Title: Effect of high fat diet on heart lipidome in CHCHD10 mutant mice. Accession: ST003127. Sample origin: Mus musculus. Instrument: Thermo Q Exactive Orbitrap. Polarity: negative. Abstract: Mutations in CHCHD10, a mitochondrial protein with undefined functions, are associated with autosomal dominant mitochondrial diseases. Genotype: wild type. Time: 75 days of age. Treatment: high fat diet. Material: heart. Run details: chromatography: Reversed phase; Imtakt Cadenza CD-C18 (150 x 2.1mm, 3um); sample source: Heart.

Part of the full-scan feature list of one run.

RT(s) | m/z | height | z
963 | 747.5663 | 1.8e5 | -
963 | 1000.4919 | 1.0e5 | -
964 | 693.9968 | 3.1e5 | -
966 | 808.5355 | 5.4e5 | 1
966 | 887.5578 | 2.2e5 | -
966 | 1266.9832 | 1.1e5 | -
967 | 895.5526 | 2.6e5 | -
967 | 991.6392 | 1.6e5 | 1
967 | 982.5240 | 1.2e5 | -
967 | 1048.5067 | 1.0e5 | -
967 | 1056.5434 | 9.3e4 | -
967 | 212.7681 | 8.5e4 | -
967 | 953.2322 | 5.2e4 | -
968 | 799.5497 | 3.8e5 | -
968 | 814.5605 | 3.2e5 | -
968 | 866.5467 | 2.5e5 | -
968 | 812.5237 | 2.0e5 | 1
968 | 951.2345 | 1.2e5 | -
968 | 748.4999 | 1.0e5 | -
969 | 1544.0683 | 3.6e5 | 1
969 | 233.1543 | 1.1e5 | -
969 | 645.4498 | 8.9e4 | -
971 | 960.5344 | 9.6e4 | -
971 | 874.4827 | 9.5e4 | -
971 | 1221.7456 | 8.9e4 | -
971 | 801.5035 | 8.7e4 | 1
971 | 299.2587 | 5.7e4 | -
971 | 871.5339 | 5.6e4 | -
973 | 977.5379 | 6.2e5 | 1
973 | 944.5632 | 6.0e5 | 1
973 | 806.4962 | 5.9e5 | 1
973 | 893.5670 | 3.9e5 | -
973 | 1570.0823 | 1.0e5 | 1
973 | 1039.5055 | 9.3e4 | -
973 | 928.5447 | 9.1e4 | -
973 | 970.5187 | 8.0e4 | -
973 | 822.4717 | 6.0e4 | -
973 | 798.5373 | 6.0e4 | -
973 | 820.5736 | 5.1e4 | -
974 | 823.4868 | 1.5e5 | -
974 | 1012.5498 | 1.4e5 | 1
974 | 695.4622 | 1.3e5 | 1
974 | 994.5251 | 1.2e5 | 1
974 | 825.5256 | 9.2e4 | -
974 | 888.5613 | 6.4e4 | -
974 | 1003.5169 | 5.8e4 | -
974 | 993.5096 | 5.8e4 | -
974 | 802.5586 | 5.6e4 | -
974 | 937.5445 | 4.8e4 | -
974 | 796.4668 | 4.8e4 | -
975 | 921.5664 | 2.2e5 | 1
975 | 694.4815 | 2.0e5 | -
975 | 1576.0712 | 1.6e5 | 1
975 | 1045.5248 | 1.0e5 | 1
975 | 900.4715 | 7.9e4 | -
975 | 988.5438 | 7.4e4 | -
975 | 1054.5229 | 7.4e4 | -
975 | 1180.7392 | 6.7e4 | -
975 | 868.4635 | 6.1e4 | -
975 | 1510.0282 | 6.0e4 | 1
975 | 1006.5344 | 5.9e4 | -
975 | 836.4835 | 5.7e4 | -
975 | 776.5219 | 5.6e4 | -
975 | 379.2680 | 5.1e4 | -
975 | 765.5214 | 5.1e4 | -
975 | 830.4972 | 4.9e4 | -
976 | 838.5005 | 6.1e5 | 1
976 | 712.4924 | 3.0e5 | 1
976 | 789.5270 | 2.9e5 | -
976 | 906.4880 | 1.3e5 | 1
976 | 249.9775 | 1.0e5 | -
976 | 833.5107 | 8.2e4 | -
976 | 854.4780 | 5.9e4 | -
976 | 828.4720 | 5.7e4 | -
976 | 297.2431 | 5.7e4 | -
976 | 1208.7607 | 5.6e4 | -
976 | 235.9256 | 5.4e4 | -
977 | 855.4914 | 2.0e5 | 1
977 | 839.5439 | 1.7e5 | -
977 | 822.5661 | 9.0e4 | -
977 | 564.4969 | 8.8e4 | -
977 | 650.9489 | 6.6e4 | -
978 | 845.5535 | 2.4e5 | 1
978 | 784.5131 | 9.5e4 | 1
978 | 763.5755 | 7.6e4 | -
978 | 547.5068 | 7.0e4 | -
978 | 886.5058 | 5.1e4 | -
980 | 818.5174 | 2.4e5 | 1
980 | 767.5181 | 1.7e5 | 1
980 | 694.9937 | 1.6e5 | -
980 | 906.6161 | 1.6e5 | 1
980 | 836.5800 | 1.5e5 | 1
980 | 951.5282 | 1.1e5 | 1
980 | 1441.0720 | 1.1e5 | 1
980 | 1579.1513 | 1.0e5 | 1
980 | 762.5735 | 9.4e4 | -
980 | 849.5357 | 7.8e4 | -
980 | 294.1784 | 7.5e4 | -
980 | 525.4626 | 6.1e4 | -
980 | 724.4922 | 5.4e4 | -
980 | 635.8806 | 5.4e4 | -
981 | 883.5393 | 5.9e5 | 1
981 | 832.5433 | 4.0e5 | 1
981 | 1553.1252 | 3.6e5 | 1
981 | 1473.0807 | 2.2e5 | 1
981 | 805.5326 | 2.1e5 | -
981 | 559.4729 | 2.1e5 | 1
981 | 901.5370 | 1.2e5 | -
981 | 900.5283 | 1.2e5 | -
981 | 1454.0936 | 1.1e5 | -
981 | 721.4789 | 8.5e4 | -
981 | 896.4990 | 5.6e4 | -
981 | 960.4783 | 5.5e4 | -
981 | 602.8916 | 5.2e4 | -
981 | 309.1703 | 5.1e4 | -
982 | 877.5242 | 3.3e5 | -
982 | 899.5149 | 1.2e5 | -
982 | 1440.1042 | 6.8e4 | -
983 | 1518.1195 | 3.7e5 | 1
983 | 831.5272 | 2.4e5 | -
983 | 1467.1236 | 1.6e5 | 1
983 | 945.5105 | 1.2e5 | 1
983 | 840.5741 | 8.1e4 | -
984 | 720.4971 | 2.1e5 | -
985 | 1559.0758 | 4.3e5 | 1
985 | 809.5183 | 4.1e5 | 1
985 | 902.5535 | 2.2e5 | -
985 | 919.5051 | 2.1e5 | 1
985 | 634.8809 | 1.4e5 | -
985 | 312.1716 | 5.6e4 | -
986 | 924.4979 | 4.1e5 | 1
986 | 936.4529 | 1.3e5 | -
986 | 561.4879 | 4.8e4 | -
988 | 860.5440 | 3.1e5 | -
988 | 892.4895 | 1.9e5 | 1
988 | 833.8951 | 1.6e5 | -
988 | 934.4579 | 1.3e5 | -
988 | 265.1473 | 6.0e4 | -
989 | 979.4524 | 4.3e5 | 1
989 | 918.4802 | 4.3e5 | -
989 | 902.5164 | 3.4e5 | 1
989 | 872.4863 | 2.9e5 | 1
989 | 835.1647 | 1.9e5 | -
989 | 932.5015 | 1.9e5 | 1
989 | 806.5366 | 1.5e5 | -
989 | 219.0141 | 1.4e5 | -
989 | 690.0044 | 1.3e5 | -
990 | 208.6348 | 4.7e5 | -
990 | 1572.1671 | 4.4e5 | 1
990 | 978.5487 | 3.9e5 | -
990 | 975.4570 | 2.3e5 | 1
990 | 1566.0691 | 2.0e5 | 1
990 | 208.7601 | 1.1e5 | -
991 | 747.4962 | 4.8e5 | 1
991 | 873.5487 | 3.5e5 | 1
991 | 850.6231 | 3.3e5 | 1
991 | 799.6291 | 2.5e5 | -
991 | 208.8856 | 2.0e5 | -
991 | 326.1873 | 6.6e4 | -
992 | 1529.1266 | 5.9e5 | 1
992 | 781.6312 | 5.7e5 | -
992 | 772.6079 | 1.8e5 | -
992 | 810.5665 | 1.8e5 | -
993 | 956.5187 | 3.1e5 | 1
993 | 878.5331 | 2.4e5 | -
993 | 880.5977 | 2.3e5 | -
993 | 207.6352 | 1.8e5 | -
994 | 1564.1979 | 5.0e5 | 1
994 | 671.4655 | 3.5e5 | 1
994 | 206.7683 | 7.8e4 | -
996 | 206.6429 | 5.3e5 | -
996 | 1555.1408 | 3.6e5 | -
996 | 759.5178 | 3.4e5 | -
996 | 785.6463 | 3.3e5 | -
996 | 206.8938 | 2.5e5 | -
996 | 979.5507 | 2.5e5 | -
997 | 213.8259 | 2.4e5 | -
1000 | 886.2533 | 5.1e5 | 1
1000 | 969.5102 | 4.1e5 | -
1000 | 339.1993 | 2.9e5 | -
1000 | 713.5584 | 2.7e5 | -
1001 | 884.8685 | 4.1e5 | 1
1001 | 221.5155 | 2.5e5 | -
1002 | 821.5362 | 5.2e5 | 1
1002 | 221.6409 | 5.2e5 | -
1002 | 732.4962 | 3.9e5 | -
1002 | 842.5472 | 3.7e5 | -
1002 | 221.2671 | 2.1e5 | -
1004 | 793.5577 | 3.3e5 | -
1004 | 473.2821 | 9.3e4 | -
1004 | 221.8917 | 9.1e4 | -
1006 | 231.9311 | 4.2e5 | -
1006 | 1193.7521 | 4.1e5 | -
1006 | 293.1757 | 3.3e5 | -
1006 | 1015.5105 | 3.3e5 | -
1007 | 1226.7789 | 3.4e5 | -
1007 | 1225.7780 | 2.7e5 | -
1007 | 860.4819 | 2.3e5 | -
1007 | 825.5064 | 1.9e5 | -
1007 | 205.1477 | 1.3e5 | -
1008 | 771.5156 | 1.9e5 | -
1009 | 869.5698 | 2.0e5 | -
1011 | 1597.1007 | 2.4e5 | -
1011 | 559.4729 | 1.7e5 | -
1012 | 692.0003 | 2.7e5 | -
1012 | 851.5216 | 2.0e5 | -
1012 | 208.7342 | 9.2e4 | -
1013 | 758.5127 | 4.8e5 | -
1013 | 1466.9693 | 1.5e5 | -
1014 | 760.5149 | 5.2e5 | 1
1014 | 587.3287 | 1.5e5 | -
1015 | 1299.7787 | 2.9e5 | 1
1015 | 788.4274 | 2.4e5 | -
1015 | 694.9920 | 1.5e5 | -
1016 | 902.5519 | 4.7e5 | 1
1017 | 586.3309 | 4.8e5 | -
1017 | 932.5198 | 3.2e5 | 1
1017 | 1584.1197 | 2.9e5 | 1
1017 | 860.5441 | 2.1e5 | -
1019 | 720.4979 | 6.1e5 | -
1019 | 774.5436 | 4.9e5 | -
1019 | 1537.0540 | 4.0e5 | 1
1019 | 200.8933 | 2.6e5 | -
1019 | 200.7679 | 1.2e5 | -
1020 | 747.5728 | 5.6e5 | 1
1020 | 1572.1001 | 5.5e5 | -
1020 | 929.5369 | 4.1e5 | -
1020 | 854.5317 | 2.9e5 | -
1022 | 215.3899 | 6.4e4 | -
1023 | 810.4502 | 2.4e5 | -
1023 | 203.8555 | 9.0e4 | -
1024 | 1559.0525 | 3.6e5 | -
1024 | 930.5401 | 2.8e5 | -
1024 | 829.5137 | 2.3e5 | -
1025 | 829.6611 | 3.9e5 | -
1025 | 207.1464 | 2.5e5 | -
1025 | 207.1508 | 5.9e4 | -
1027 | 846.5709 | 5.5e5 | 1
1027 | 878.5550 | 5.1e5 | 1
1027 | 725.5125 | 3.0e5 | -
1027 | 1537.0594 | 1.6e5 | -
1028 | 822.5657 | 1.7e5 | -
1028 | 912.5366 | 1.7e5 | -
1028 | 1499.0519 | 1.5e5 | -
1028 | 847.4413 | 1.3e5 | -
1029 | 913.5472 | 1.7e5 | -
1029 | 796.5489 | 1.7e5 | -
1029 | 859.5290 | 1.5e5 | -
1029 | 849.5507 | 1.1e5 | -
1029 | 207.3974 | 1.1e5 | -
1029 | 207.2719 | 4.8e4 | -
1030 | 880.5503 | 1.8e5 | -
1030 | 740.5475 | 7.3e4 | -
1031 | 873.5490 | 2.5e5 | 1
1031 | 964.5505 | 2.1e5 | 1
1031 | 894.5475 | 1.3e5 | -
1031 | 959.5370 | 8.6e4 | -
1032 | 857.5155 | 2.4e5 | -
1032 | 685.5287 | 7.8e4 | -
1032 | 752.5251 | 7.5e4 | -
1032 | 535.4730 | 4.7e4 | -
1033 | 688.4931 | 5.2e5 | 1
1033 | 858.5242 | 3.1e5 | -
1033 | 840.5768 | 2.9e5 | 1
1033 | 772.5288 | 2.3e5 | -
1033 | 817.5714 | 1.5e5 | -
1033 | 831.4992 | 1.3e5 | -
1033 | 265.1476 | 7.7e4 | -
1035 | 1496.0689 | 4.4e5 | 1
1035 | 1524.0909 | 3.3e5 | 1
1035 | 1487.0302 | 1.8e5 | 1
1035 | 1550.0303 | 1.6e5 | 1
1035 | 1443.0889 | 1.3e5 | 1
1035 | 874.4839 | 1.3e5 | -
1035 | 235.9260 | 8.2e4 | -
1035 | 925.4404 | 8.0e4 | 1
1036 | 801.5030 | 2.5e5 | -
1036 | 823.4860 | 2.0e5 | 1
1036 | 822.4715 | 1.9e5 | -
1036 | 899.5673 | 1.7e5 | -
1036 | 925.5931 | 1.3e5 | -
1036 | 1576.0515 | 1.2e5 | -
1036 | 689.5600 | 1.2e5 | -
1036 | 808.5517 | 1.2e5 | 1
1036 | 881.6027 | 8.5e4 | -
1037 | 868.4642 | 2.2e5 | 1
1037 | 1466.9706 | 1.7e5 | -
1037 | 809.5143 | 1.6e5 | -
1037 | 1266.9825 | 1.3e5 | -
1037 | 326.1874 | 1.1e5 | -
1037 | 559.4736 | 1.0e5 | -
1037 | 752.5902 | 9.7e4 | -
1038 | 895.5751 | 2.2e5 | -
1038 | 871.5810 | 1.3e5 | -
1038 | 758.5116 | 1.1e5 | -
1039 | 1523.0885 | 5.7e5 | -
1039 | 869.5676 | 3.7e5 | -
1039 | 1513.0478 | 3.4e5 | 1
1039 | 1526.0364 | 3.4e5 | 1
1039 | 842.5488 | 2.7e5 | 1
1039 | 708.4983 | 2.3e5 | -
1039 | 823.5498 | 1.6e5 | -
1039 | 761.5534 | 1.6e5 | -
1039 | 967.0173 | 1.6e5 | -
1039 | 1577.0583 | 1.3e5 | -
1040 | 1556.1043 | 5.5e5 | 1
1040 | 808.5092 | 4.8e5 | -
1040 | 744.5637 | 4.8e5 | 1
1040 | 776.5211 | 2.9e5 | -
1040 | 696.4980 | 2.0e5 | -
1040 | 904.6087 | 1.8e5 | -
1040 | 1582.1138 | 1.7e5 | -
1040 | 303.2326 | 1.1e5 | -
1042 | 1539.0604 | 2.7e5 | 1
1042 | 937.5817 | 1.6e5 | -
1042 | 1492.1163 | 1.4e5 | -
1042 | 1566.9649 | 1.4e5 | -
1043 | 1552.0483 | 4.6e5 | 1
1043 | 848.4860 | 2.5e5 | 1
1043 | 793.5532 | 2.3e5 | -
1043 | 249.9781 | 2.2e5 | -
1043 | 951.4568 | 1.6e5 | -
1043 | 844.5515 | 1.6e5 | -
1043 | 1515.0553 | 1.2e5 | -
1044 | 793.6086 | 3.3e5 | 1
1044 | 578.5129 | 2.0e5 | -
1044 | 777.5258 | 1.9e5 | -
1044 | 900.4986 | 1.9e5 | -
1044 | 862.5045 | 1.8e5 | -
1044 | 765.0834 | 1.5e5 | -
1044 | 884.5670 | 1.5e5 | -
1044 | 579.5162 | 1.2e5 | -
1044 | 748.5592 | 5.3e4 | -
1045 | 1517.1294 | 6.1e5 | 1
1045 | 561.5230 | 4.7e5 | 1
1045 | 827.5199 | 3.8e5 | -
1045 | 894.4814 | 3.1e5 | -
1045 | 763.9674 | 1.8e5 | -
1045 | 1481.1053 | 1.3e5 | 1
1046 | 231.9314 | 3.7e5 | -
1046 | 887.6383 | 2.6e5 | -
1046 | 737.5829 | 2.0e5 | -
1046 | 814.5935 | 1.8e5 | -
1046 | 951.6058 | 1.0e5 | -
1046 | 690.0052 | 6.7e4 | -
1047 | 848.5449 | 5.4e5 | -
1047 | 865.5922 | 4.7e5 | -
1047 | 768.5318 | 4.2e5 | -
1047 | 554.4788 | 2.7e5 | 1
1047 | 750.5429 | 1.8e5 | -
1047 | 959.5227 | 1.4e5 | -
1047 | 205.6539 | 1.2e5 | -
1047 | 725.5121 | 1.2e5 | -
1047 | 794.5691 | 1.0e5 | -
1048 | 799.5526 | 4.3e5 | -
1048 | 959.0198 | 2.7e5 | -
1048 | 751.5473 | 1.9e5 | -
1048 | 953.5061 | 1.9e5 | 2
1048 | 221.8940 | 1.7e5 | -
1048 | 769.5566 | 1.5e5 | -
1048 | 1594.1360 | 1.2e5 | 1
1048 | 233.1543 | 1.1e5 | -
1048 | 971.5288 | 1.0e5 | -
1048 | 773.5911 | 9.5e4 | -
1048 | 326.1874 | 6.6e4 | -
1048 | 309.1706 | 5.6e4 | -
1050 | 878.5531 | 4.9e5 | 1
1050 | 571.4694 | 2.1e5 | 1
1050 | 1017.5243 | 1.1e5 | -
1050 | 901.5018 | 9.5e4 | -
1050 | 1559.1131 | 5.7e4 | -
1051 | 800.5405 | 2.3e5 | -
1051 | 760.5519 | 9.0e4 | -
1051 | 222.1449 | 8.6e4 | -
1052 | 770.5343 | 1.5e5 | -
1052 | 923.5837 | 9.5e4 | -
1052 | 871.5505 | 9.2e4 | -
1053 | 945.5096 | 5.3e5 | 2
1053 | 904.5697 | 4.6e5 | -
1053 | 1275.7485 | 2.3e5 | 1
1053 | 807.5190 | 1.7e5 | -
1053 | 872.5654 | 1.3e5 | -
1053 | 773.6071 | 1.1e5 | -
1053 | 602.8919 | 8.6e4 | -
1053 | 842.5232 | 8.4e4 | -
1054 | 1480.0411 | 2.3e5 | -
1054 | 908.5637 | 2.1e5 | 1
1054 | 848.5808 | 1.8e5 | -
1054 | 1226.7719 | 1.4e5 | -
1054 | 1266.9848 | 9.4e4 | -
1054 | 1027.2536 | 8.9e4 | -
1054 | 635.8822 | 8.8e4 | -
1055 | 801.5674 | 3.0e5 | -
1055 | 1499.0967 | 1.5e5 | -
1055 | 312.1719 | 5.2e4 | -
1056 | 866.5927 | 5.7e5 | 1
1056 | 849.5633 | 5.7e5 | -
1056 | 1259.7994 | 4.2e5 | 1
1056 | 1430.0235 | 3.8e5 | 1
1056 | 831.4858 | 3.2e5 | -
